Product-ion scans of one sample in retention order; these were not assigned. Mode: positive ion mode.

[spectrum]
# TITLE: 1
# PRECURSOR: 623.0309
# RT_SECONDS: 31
# M/Z;INTENSITY
623.0297;1.00
559.0269;0.18
558.0140;0.19
541.0058;0.29
540.0032;0.94
477.9912;0.52
475.9886;0.30
455.9876;0.28
415.9701;0.25
413.9769;0.15
393.9685;0.35
391.9766;0.14
373.9662;0.12
351.9573;0.12
333.9494;0.14
331.9528;0.24
311.9518;0.12
274.9321;0.13
270.9811;0.13
267.9432;0.15
254.9246;0.12
247.9309;0.13

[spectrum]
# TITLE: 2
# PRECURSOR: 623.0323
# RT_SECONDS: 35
# M/Z;INTENSITY
623.0310;1.00
558.0165;0.43
540.0067;0.67
477.9889;0.41
475.9919;0.32
457.9844;0.11
455.9881;0.30
415.9718;0.21
413.9684;0.28
395.9654;0.13
393.9756;0.33
365.1022;0.18
352.9435;0.14
351.9591;0.13
331.9587;0.13
329.9613;0.16
291.9407;0.12
290.9232;0.14
289.9410;0.18
287.9488;0.17
274.9307;0.16

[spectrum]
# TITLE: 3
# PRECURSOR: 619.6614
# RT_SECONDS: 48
# M/Z;INTENSITY
558.0167;0.37
540.0069;1.00
478.9847;0.13
477.9930;0.26
455.9860;0.17
426.9931;0.12
365.1088;0.14

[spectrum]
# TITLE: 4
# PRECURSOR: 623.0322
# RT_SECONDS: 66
# M/Z;INTENSITY
623.0297;1.00
559.0144;0.11
558.0164;0.41
541.0098;0.14
540.0039;0.88
496.0007;0.13
477.9881;0.34
475.9934;0.31
457.9850;0.12
455.9862;0.29
415.9730;0.19
413.9780;0.29
395.9594;0.17
393.9697;0.50
373.9630;0.12
351.9588;0.19
333.9474;0.12
331.9542;0.23
329.9554;0.11
292.9246;0.14
289.9431;0.14
287.9484;0.15

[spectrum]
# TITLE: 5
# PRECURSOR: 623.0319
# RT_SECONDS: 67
# M/Z;INTENSITY
623.0331;0.84
559.0220;0.10
558.0167;0.29
541.0051;0.14
540.0049;1.00
478.9896;0.10
477.9908;0.48
475.9937;0.50
457.9837;0.14
455.9879;0.23
415.9726;0.24
413.9761;0.24
393.9687;0.35
373.9724;0.11
351.9610;0.10
331.9521;0.19
329.9557;0.12
311.9481;0.11
309.9514;0.11
289.9429;0.11
269.9359;0.10
125.9885;0.11

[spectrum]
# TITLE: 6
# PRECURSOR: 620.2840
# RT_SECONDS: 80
# M/Z;INTENSITY
558.0170;0.52
541.0057;0.18
540.0048;1.00
477.9860;0.58
475.9940;0.36
457.9828;0.20
456.9918;0.13
455.9885;0.45
413.9777;0.32
395.9634;0.15
393.9710;0.74
391.9771;0.20
353.9568;0.15
351.9553;0.23
333.9478;0.15
331.9547;0.25
316.9385;0.14
311.9506;0.17
290.9285;0.20
289.9426;0.26
287.9468;0.18
267.9386;0.15

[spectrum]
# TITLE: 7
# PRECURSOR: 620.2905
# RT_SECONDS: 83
# M/Z;INTENSITY
558.0164;0.35
541.0054;0.16
540.0074;1.00
478.9920;0.09
477.9886;0.63
475.9944;0.49
457.9862;0.17
455.9881;0.28
415.9727;0.24
413.9773;0.28
411.9771;0.10
395.9626;0.10
393.9716;0.33
373.9647;0.09
351.9581;0.20
331.9532;0.31
329.9581;0.11
309.9544;0.09
291.9383;0.19
289.9446;0.16
248.9190;0.14
125.9917;0.11

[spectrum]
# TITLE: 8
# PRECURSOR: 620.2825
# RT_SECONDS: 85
# M/Z;INTENSITY
558.0135;0.33
541.0048;0.08
540.0030;1.00
478.9836;0.12
477.9909;0.27
475.9926;0.33
457.9834;0.08
455.9890;0.10
415.9699;0.18
413.9743;0.19
393.9711;0.29
351.9595;0.16
349.9714;0.08
333.9472;0.08
331.9526;0.26
311.9478;0.09
289.9427;0.12
274.9379;0.09
269.9346;0.08
247.9373;0.09
206.9672;0.11
204.9754;0.10

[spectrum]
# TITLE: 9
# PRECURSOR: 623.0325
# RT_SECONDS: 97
# M/Z;INTENSITY
623.0314;1.00
558.0154;0.37
541.0079;0.18
540.0054;0.89
477.9895;0.43
476.9948;0.10
475.9934;0.43
457.9854;0.16
455.9875;0.42
415.9718;0.43
413.9778;0.24
393.9708;0.57
353.9545;0.11
351.9600;0.19
349.9677;0.10
333.9502;0.15
331.9552;0.26
329.9587;0.10
289.9428;0.18
287.9475;0.11
269.9361;0.15
245.9369;0.13

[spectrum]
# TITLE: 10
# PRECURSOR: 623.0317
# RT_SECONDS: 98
# M/Z;INTENSITY
623.0319;0.87
558.0175;0.40
541.0063;0.13
540.0072;1.00
477.9883;0.55
475.9940;0.39
455.9878;0.32
415.9714;0.17
413.9766;0.31
393.9698;0.40
391.9770;0.09
373.9669;0.13
351.9628;0.13
331.9562;0.25
329.9564;0.08
311.9486;0.09
291.9407;0.10
290.9309;0.11
289.9434;0.14
287.9478;0.14
274.9309;0.15
269.9366;0.12

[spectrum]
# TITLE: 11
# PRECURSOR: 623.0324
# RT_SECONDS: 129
# M/Z;INTENSITY
623.0330;0.95
558.0170;0.53
541.0107;0.15
540.0070;1.00
478.9869;0.11
477.9907;0.46
475.9931;0.22
457.9831;0.12
455.9881;0.39
415.9724;0.26
413.9746;0.27
411.9819;0.08
395.9672;0.09
393.9703;0.42
351.9589;0.11
333.9480;0.14
331.9537;0.25
309.9509;0.16
291.9391;0.09
290.9264;0.12
289.9428;0.25
212.9162;0.09

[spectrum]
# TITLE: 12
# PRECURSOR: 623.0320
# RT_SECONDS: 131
# M/Z;INTENSITY
623.0314;0.85
559.0148;0.13
558.0186;0.47
541.0057;0.17
540.0070;1.00
478.9843;0.11
477.9884;0.41
475.9972;0.22
455.9897;0.25
415.9751;0.16
413.9749;0.23
411.9792;0.11
393.9699;0.36
353.9565;0.13
351.9605;0.16
333.9507;0.12
331.9545;0.29
329.9558;0.12
309.9488;0.10
290.9294;0.10
289.9458;0.19
269.9365;0.11

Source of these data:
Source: Stenotrophomonas
MS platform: maXis 4G
Sample: material: microbial isolate extract
Title: Subset of metabolome from diseased human lung for protocol example
